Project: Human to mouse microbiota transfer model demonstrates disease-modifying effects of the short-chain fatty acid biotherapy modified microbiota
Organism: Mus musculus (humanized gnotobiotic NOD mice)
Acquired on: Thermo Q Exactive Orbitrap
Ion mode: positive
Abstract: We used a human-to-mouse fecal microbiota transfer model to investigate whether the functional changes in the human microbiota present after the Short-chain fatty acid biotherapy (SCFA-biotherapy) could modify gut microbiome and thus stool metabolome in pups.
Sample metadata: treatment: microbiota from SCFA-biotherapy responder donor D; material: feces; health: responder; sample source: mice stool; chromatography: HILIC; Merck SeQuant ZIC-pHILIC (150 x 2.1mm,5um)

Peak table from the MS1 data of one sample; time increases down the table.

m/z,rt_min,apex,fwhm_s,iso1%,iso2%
357.1649,13.90,1.9e6,21,-,-
227.1394,13.90,1.7e6,16,-,-
217.6165,13.90,1.3e6,24,-,-
212.1132,13.92,2.1e6,15,-,-
173.0926,13.92,1.9e6,15,-,-
191.1033,13.93,2.1e6,15,-,-
178.1079,13.93,2.0e6,16,-,-
362.1567,13.95,2.7e6,26,24,-
313.1760,13.96,3.6e6,16,-,-
232.1185,13.96,1.7e6,21,-,-
470.1874,13.96,1.6e6,35,-,-
337.1069,13.96,1.2e6,24,-,-
90.0551,13.98,2.2e6,15,-,-
162.1129,13.98,2.0e6,16,-,-
352.1729,13.98,1.1e6,17,-,-
208.6113,14.00,2.8e6,24,27,-
373.1730,14.00,2.6e6,31,-,-
105.0741,14.00,2.0e6,15,-,-
285.1444,14.01,4.1e6,16,-,-
300.1922,14.03,3.9e6,21,-,-
393.1507,14.03,2.7e6,20,19,-
226.0827,14.03,2.2e6,17,-,-
271.1290,14.03,2.2e6,33,-,-
434.2258,14.03,1.9e6,26,34,-
86.0601,14.03,1.7e6,14,-,-
428.1984,14.03,1.1e6,19,49,-
205.0690,14.04,1.2e6,18,-,-
242.0644,14.04,1.1e6,36,-,-
220.0822,14.06,4.3e6,38,-,-
246.1817,14.06,4.2e6,16,14,-
293.1349,14.06,1.2e6,16,-,-
327.1543,14.06,1.1e6,42,-,-
232.0821,14.07,1.8e6,87,-,-
417.2028,14.07,1.4e6,4,-,-
178.0716,14.09,2.8e6,24,-,-
218.1029,14.09,1.8e6,23,-,-
326.1705,14.09,1.5e6,16,-,-
369.1882,14.09,1.4e6,24,-,-
278.0640,14.10,3.1e6,26,-,-
246.1088,14.10,3.0e6,20,-,-
347.1815,14.10,1.7e6,21,-,-
284.1604,14.10,1.3e6,20,-,-
492.2268,14.10,1.3e6,14,-,-
224.1134,14.12,4.9e6,32,10,-
228.1083,14.12,1.4e6,25,-,-
223.0930,14.12,1.2e6,16,-,-
474.1742,14.13,4.8e6,17,25,-
299.0858,14.13,1.1e6,40,-,-
209.0927,14.15,4.1e6,12,-,-
406.2193,14.15,3.0e6,24,-,-
368.1554,14.15,1.4e6,28,-,-
245.0753,14.15,1.2e6,15,-,-
236.1134,14.16,5.5e6,22,-,-
261.1449,14.16,1.8e6,26,-,-
337.1616,14.16,1.6e6,16,-,-
277.1036,14.18,5.1e6,30,11,-
233.0638,14.18,3.2e6,21,-,-
245.1137,14.18,3.2e6,19,-,-
661.6616,14.18,1.7e6,16,82,-
353.1707,14.18,1.4e6,17,-,-
233.1137,14.19,4.1e6,18,11,-
276.1925,14.19,3.3e6,15,18,-
263.1242,14.19,2.6e6,25,-,-
343.1476,14.19,1.2e6,33,-,-
258.2181,14.21,1.9e6,26,-,-
417.1887,14.21,1.1e6,17,-,-
317.0962,14.22,1.8e6,18,-,-
259.0929,14.22,1.6e6,26,-,-
189.0876,14.22,1.3e6,18,-,-
662.3291,14.22,1.1e6,9,-,-
210.0977,14.24,2.1e6,27,-,-
241.1185,14.24,1.2e6,17,-,-
338.1572,14.25,3.3e6,16,19,20
313.1375,14.25,1.9e6,17,-,-
393.2502,14.25,1.9e6,29,-,-
426.1984,14.25,1.3e6,20,-,-
296.1972,14.25,1.1e6,38,-,-
274.1497,14.27,1.2e6,13,-,-
150.0589,14.28,1.5e6,16,-,-
333.1652,14.28,1.2e6,23,-,-
308.1345,14.30,3.9e6,27,-,-
385.2450,14.30,1.5e6,12,-,-
174.0879,14.32,3.8e6,23,-,-
130.0977,14.32,2.7e6,77,-,-
133.0321,14.32,1.8e6,15,-,-
401.1675,14.32,1.3e6,16,-,-
379.1833,14.33,2.1e6,16,-,-
154.0979,14.33,1.7e6,22,-,-
285.1576,14.33,1.1e6,23,-,-
311.1605,14.35,3.6e6,13,-,-
278.1509,14.35,3.1e6,15,-,-
190.1192,14.35,2.3e6,15,-,-
386.1926,14.35,1.4e6,16,-,-
350.1832,14.35,1.1e6,14,-,-
389.1676,14.36,2.7e6,29,-,-
247.1292,14.36,1.4e6,13,-,-
371.2293,14.36,1.2e6,12,-,-
352.1874,14.38,1.8e6,13,-,-
430.1828,14.38,1.4e6,20,-,-
227.0644,14.38,1.2e6,17,-,-
255.0976,14.38,1.1e6,25,-,-
273.1084,14.39,2.4e6,29,-,-
384.2131,14.39,2.4e6,26,-,-
287.1720,14.39,1.3e6,16,-,-
466.2303,14.41,1.3e6,15,-,-
398.2050,14.42,2.1e6,15,-,-
348.1437,14.42,1.2e6,15,-,-
415.1718,14.42,1.1e6,49,-,-
365.1820,14.44,2.4e6,15,-,-
381.1875,14.44,1.9e6,22,-,-
184.0723,14.44,1.4e6,19,-,-
285.1439,14.45,4.8e6,15,-,-
329.1709,14.45,3.1e6,20,25,-
359.1578,14.45,2.9e6,25,-,-
279.1558,14.45,2.3e6,19,-,-
360.1499,14.45,2.1e6,26,-,-
300.1322,14.45,2.1e6,19,-,-
324.1298,14.45,1.9e6,78,-,-
144.0658,14.45,1.5e6,18,-,-
462.1845,14.45,1.1e6,21,-,-
349.1611,14.45,1.1e6,50,-,-
309.1293,14.47,5.0e6,15,16,-
249.1450,14.47,3.2e6,15,-,-
446.1528,14.47,1.6e6,13,-,-
361.1732,14.47,1.4e6,31,-,-
329.1325,14.47,1.4e6,16,-,-
476.1983,14.47,1.2e6,24,-,-
251.1120,14.48,4.1e6,15,-,-
432.1730,14.48,2.4e6,22,-,-
202.0717,14.48,2.3e6,39,-,-
337.2132,14.48,1.6e6,12,-,-
222.1342,14.48,1.4e6,21,-,-
371.1814,14.48,1.3e6,37,-,-
473.1770,14.48,1.3e6,15,-,-
472.1587,14.48,1.2e6,14,-,-
125.0762,14.50,4.3e6,17,-,-
313.1149,14.50,2.5e6,18,-,-
268.1032,14.51,5.4e6,30,-,-
110.0714,14.51,3.7e6,17,-,-
157.0803,14.53,4.6e6,16,-,-
180.0871,14.53,3.2e6,74,-,-
293.1714,14.53,1.9e6,21,-,-
457.2523,14.53,1.9e6,13,-,-
266.0964,14.53,1.5e6,17,-,-
250.0928,14.54,2.1e6,24,-,-
161.0924,14.54,1.9e6,17,-,-
560.7117,14.54,1.8e6,25,52,-
178.0592,14.54,1.2e6,15,-,-
228.0983,14.56,1.5e6,16,-,-
357.1848,14.56,1.4e6,15,-,-
410.2041,14.56,1.3e6,18,-,-
421.1456,14.57,2.9e6,15,-,-
355.1863,14.57,1.4e6,15,-,-
236.1862,14.59,3.5e6,23,-,-
302.1705,14.59,2.6e6,26,-,-
165.0884,14.59,2.4e6,17,-,-
367.1708,14.59,1.1e6,25,-,-
345.1418,14.59,1.1e6,27,-,-
208.0723,14.60,2.6e6,34,-,-
253.1195,14.60,2.0e6,12,-,-
431.1657,14.60,1.9e6,24,-,-
234.1089,14.60,1.8e6,16,-,-
156.0661,14.60,1.7e6,45,-,-
166.0867,14.60,1.6e6,26,-,-
292.1396,14.60,1.5e6,20,-,-
427.1829,14.60,1.3e6,28,-,-
343.1982,14.62,3.1e6,14,-,-
178.1079,14.62,2.6e6,12,-,-
412.1828,14.62,1.2e6,27,-,-
398.1928,14.63,1.4e6,16,-,-
272.1125,14.65,1.1e6,34,-,-
385.1246,14.68,1.6e6,17,-,-
373.1597,14.68,1.1e6,16,-,-
129.0661,14.69,5.1e6,15,11,-
204.0983,14.69,3.4e6,20,-,-
448.1934,14.69,1.6e6,21,-,-
278.1237,14.71,4.3e6,20,-,-
295.1661,14.71,1.1e6,33,-,-
203.1033,14.73,3.5e6,16,15,-
236.0768,14.73,1.1e6,27,-,-
257.1135,14.74,2.3e6,11,-,-
420.1992,14.74,1.3e6,35,-,-
410.1660,14.76,2.3e6,36,-,-
529.2624,14.76,1.6e6,18,-,-
419.1780,14.76,1.2e6,14,-,-
236.6425,14.77,1.4e6,16,-,-
146.1009,14.77,1.2e6,11,-,-
314.1353,14.79,1.6e6,15,-,-
319.1499,14.79,1.4e6,20,-,-
129.1025,14.79,1.2e6,18,-,-
346.1612,14.79,1.1e6,26,-,-
335.1572,14.80,3.3e6,15,-,-
267.1273,14.80,1.4e6,14,-,-
364.1880,14.82,2.1e6,19,-,-
270.1192,14.82,1.3e6,17,-,-
403.1351,14.82,1.1e6,16,-,-
331.1262,14.83,3.7e6,18,-,-
150.0649,14.83,3.3e6,15,-,-
94.0622,14.85,3.6e6,17,-,-
337.1611,14.85,3.2e6,20,-,-
315.1545,14.85,2.7e6,15,-,-
192.0248,14.85,1.3e6,19,-,-
321.1818,14.85,1.2e6,13,-,-
418.2018,14.85,1.1e6,27,-,-
331.1981,14.85,1.1e6,12,-,-
365.2045,14.86,3.5e6,22,25,-
170.0428,14.86,3.3e6,14,-,-
247.0929,14.86,2.9e6,13,-,-
256.0818,14.86,2.7e6,60,-,-
259.1404,14.88,3.0e6,17,-,-
287.1359,14.88,1.8e6,15,-,-
367.2230,14.88,1.8e6,14,-,-
254.1506,14.88,1.3e6,13,-,-
154.0746,14.89,4.8e6,17,-,-
417.1991,14.89,4.5e6,42,-,-
272.0884,14.89,2.2e6,28,-,-
292.0856,14.89,1.6e6,16,-,-
120.0446,14.89,1.1e6,20,-,-
327.1548,14.91,1.3e6,22,-,-
301.1388,14.92,4.1e6,15,-,-
358.1693,14.92,2.2e6,17,-,-
358.2093,14.92,1.5e6,16,-,-
432.2463,14.92,1.3e6,40,-,-
390.1631,14.92,1.1e6,15,-,-
226.0827,14.94,3.9e6,18,14,-
308.0645,14.94,3.9e6,15,-,-
324.1559,14.94,1.3e6,13,-,-
419.2506,14.94,1.3e6,12,-,-
176.1116,14.94,1.2e6,13,-,-
230.0960,14.95,2.7e6,15,-,-
282.1080,14.95,2.6e6,16,-,-
148.0714,14.95,2.5e6,16,-,-
112.0507,14.95,1.7e6,14,-,-
149.0581,14.95,1.5e6,18,-,-
176.0558,14.97,5.2e6,25,-,-
201.0876,14.97,2.2e6,12,-,-
271.1048,14.97,2.1e6,24,-,-
246.0611,14.97,1.9e6,16,-,-
680.5149,14.97,1.8e6,70,-,-
287.0879,14.97,1.4e6,14,-,-
293.1347,14.97,1.3e6,21,-,-
317.2228,14.97,1.1e6,26,-,-
160.1084,14.98,3.1e6,13,-,-
288.0754,14.98,2.9e6,66,-,-
290.1358,14.98,2.8e6,46,-,-
288.1204,14.98,2.0e6,39,-,-
343.1622,14.98,1.9e6,16,-,-
466.2310,14.98,1.5e6,21,-,-
300.1193,14.98,1.4e6,41,-,-
256.1181,14.98,1.1e6,15,-,-
219.0980,15.00,4.5e6,36,-,-
259.0930,15.00,1.9e6,17,-,-
172.1084,15.00,1.3e6,11,-,-
463.2050,15.00,1.3e6,10,-,-
343.1982,15.00,1.1e6,10,-,-
228.0509,15.01,2.5e6,18,-,-
393.1869,15.01,2.3e6,16,-,-
283.1290,15.01,2.0e6,15,-,-
404.1550,15.01,1.9e6,13,-,-
309.1391,15.01,1.1e6,15,-,-
497.2616,15.01,1.1e6,39,-,-
206.0455,15.03,3.9e6,17,-,-
136.0640,15.03,3.8e6,14,-,-
453.2085,15.03,2.1e6,56,-,-
302.1473,15.03,1.3e6,7,-,-
142.0502,15.03,1.1e6,16,-,-
188.0559,15.04,4.9e6,15,-,-
173.0926,15.04,2.3e6,15,-,-
158.0451,15.04,1.7e6,25,-,-
316.1873,15.04,1.6e6,22,-,-
242.0665,15.04,1.2e6,22,-,-
158.0816,15.04,1.2e6,13,-,-
506.2101,15.04,1.1e6,35,-,-
369.2137,15.06,2.9e6,15,-,-
311.1146,15.06,1.2e6,16,-,-
308.1343,15.07,4.8e6,21,-,-
132.0658,15.07,2.9e6,17,-,-
406.1320,15.07,1.8e6,18,-,-
264.1081,15.07,1.5e6,17,-,-
383.2298,15.07,1.3e6,20,-,-
147.0857,15.07,1.3e6,12,-,-
264.0482,15.07,1.1e6,16,-,-
416.2150,15.09,2.6e6,63,-,-
169.0588,15.09,1.7e6,15,-,-
447.1726,15.09,1.6e6,26,-,-
147.0894,15.09,1.5e6,16,-,-
295.1384,15.09,1.2e6,17,-,-
236.1247,15.11,1.6e6,15,-,-
375.1765,15.11,1.3e6,12,-,-
272.1724,15.11,1.3e6,39,-,-
405.1610,15.11,1.3e6,14,-,-
303.1781,15.11,1.2e6,14,-,-
231.1091,15.12,2.4e6,15,-,-
332.1822,15.12,2.2e6,13,-,-
333.1652,15.12,1.9e6,27,-,-
145.0499,15.12,1.2e6,36,-,-
341.1707,15.14,1.7e6,14,-,-
285.1440,15.14,1.6e6,10,-,-
296.1610,15.14,1.3e6,28,-,-
250.0822,15.15,1.2e6,15,-,-
224.1217,15.15,1.1e6,14,-,-
328.1266,15.17,2.1e6,12,-,-
383.1924,15.17,1.2e6,12,-,-
403.1718,15.18,1.8e6,17,-,-
425.2403,15.18,1.2e6,18,-,-
384.1508,15.20,3.5e6,33,-,-
312.0831,15.20,3.1e6,14,18,-
334.1601,15.20,2.7e6,33,-,-
139.0556,15.20,1.9e6,12,-,-
311.1607,15.20,1.6e6,22,-,-
398.2041,15.21,2.0e6,21,-,-
249.1082,15.21,1.8e6,21,-,-
376.1837,15.21,1.8e6,17,-,-
88.0394,15.23,1.7e6,12,-,-
321.1658,15.23,1.4e6,19,-,-
192.0872,15.23,1.2e6,10,-,-
174.0877,15.24,2.6e6,26,-,-
116.0344,15.24,2.2e6,15,-,-
86.0601,15.24,1.6e6,6,-,-
323.1320,15.24,1.5e6,14,-,-
234.1088,15.24,1.4e6,18,-,-
173.0214,15.24,1.3e6,13,-,-
401.1920,15.24,1.3e6,9,-,-
134.0815,15.26,5.0e6,20,-,-
331.1253,15.26,3.6e6,16,-,-
245.1137,15.26,3.0e6,16,-,-
339.1069,15.26,1.9e6,15,-,-
315.1783,15.27,2.1e6,22,-,-
382.1971,15.27,1.1e6,46,-,-
118.0776,15.29,5.4e6,13,-,-
118.0934,15.29,3.8e6,15,-,-
361.2085,15.30,2.6e6,13,-,-
399.2254,15.30,1.8e6,17,-,-
336.0483,15.30,1.3e6,10,-,-
358.1359,15.30,1.1e6,28,-,-
495.2877,15.32,3.0e6,74,-,-
501.2301,15.32,2.5e6,15,32,-
130.1592,15.32,2.3e6,41,-,-
248.0591,15.32,1.8e6,20,-,-
132.0771,15.32,1.8e6,13,-,-
266.1710,15.32,1.3e6,8,-,-
118.0708,15.33,4.9e6,9,-,-
275.1358,15.35,4.0e6,21,-,-
119.0836,15.35,2.7e6,16,-,-
347.2117,15.35,1.5e6,15,-,-
386.2045,15.36,1.5e6,16,-,-
450.1710,15.36,1.2e6,14,-,-
266.1530,15.38,1.2e6,13,-,-
202.0829,15.38,1.1e6,18,-,-
305.1340,15.39,2.7e6,25,-,-
344.2546,15.39,1.4e6,16,-,-
570.4227,15.39,1.2e6,13,-,-
460.1569,15.39,1.1e6,15,-,-
232.0457,15.41,3.1e6,15,-,-
289.1514,15.41,2.3e6,15,-,-
86.0601,15.42,4.4e6,15,-,-
321.1443,15.42,2.1e6,15,-,-
118.0540,15.42,1.9e6,15,-,-
247.1657,15.42,1.4e6,24,-,-
133.0609,15.42,1.4e6,11,-,-
423.2356,15.42,1.3e6,18,-,-
126.0222,15.44,4.5e6,16,-,-
319.1253,15.44,3.1e6,15,-,-
260.1244,15.44,2.9e6,18,-,-
122.0813,15.44,1.6e6,20,-,-
331.1497,15.44,1.4e6,20,-,-
247.1445,15.44,1.4e6,17,-,-
295.1141,15.44,1.3e6,15,-,-
139.0686,15.44,1.2e6,15,-,-
118.1037,15.45,2.4e6,12,-,-
409.1814,15.45,1.1e6,16,-,-
104.0586,15.45,1.1e6,11,-,-
266.0739,15.45,1.1e6,18,-,-
349.1353,15.47,1.1e6,7,-,-
280.1395,15.48,4.0e6,18,-,-
310.1765,15.48,2.6e6,22,-,-
346.1358,15.48,2.6e6,15,-,-
233.1249,15.48,2.1e6,15,-,-
260.0536,15.48,1.7e6,17,-,-
302.1349,15.48,1.6e6,18,-,-
208.1186,15.48,1.2e6,19,-,-
148.0972,15.50,5.2e6,16,-,-
345.1651,15.50,2.6e6,15,-,-
227.1142,15.50,1.4e6,18,-,-
234.1343,15.52,4.1e6,45,-,-
291.1190,15.52,2.8e6,19,-,-
163.0605,15.52,2.6e6,6,-,-
212.6234,15.52,2.4e6,15,-,-
97.9914,15.52,2.0e6,35,-,-
415.1465,15.52,2.0e6,17,-,-
175.1082,15.52,1.9e6,13,-,-
110.0602,15.52,1.8e6,23,-,-
302.0995,15.52,1.8e6,24,-,-
463.2043,15.52,1.4e6,74,-,-
332.1578,15.53,4.0e6,18,-,-
129.0549,15.53,3.3e6,22,-,-
234.0979,15.53,2.3e6,15,-,-
327.1551,15.53,1.1e6,16,-,-
283.1408,15.55,2.5e6,15,-,-
111.0442,15.55,1.4e6,25,-,-
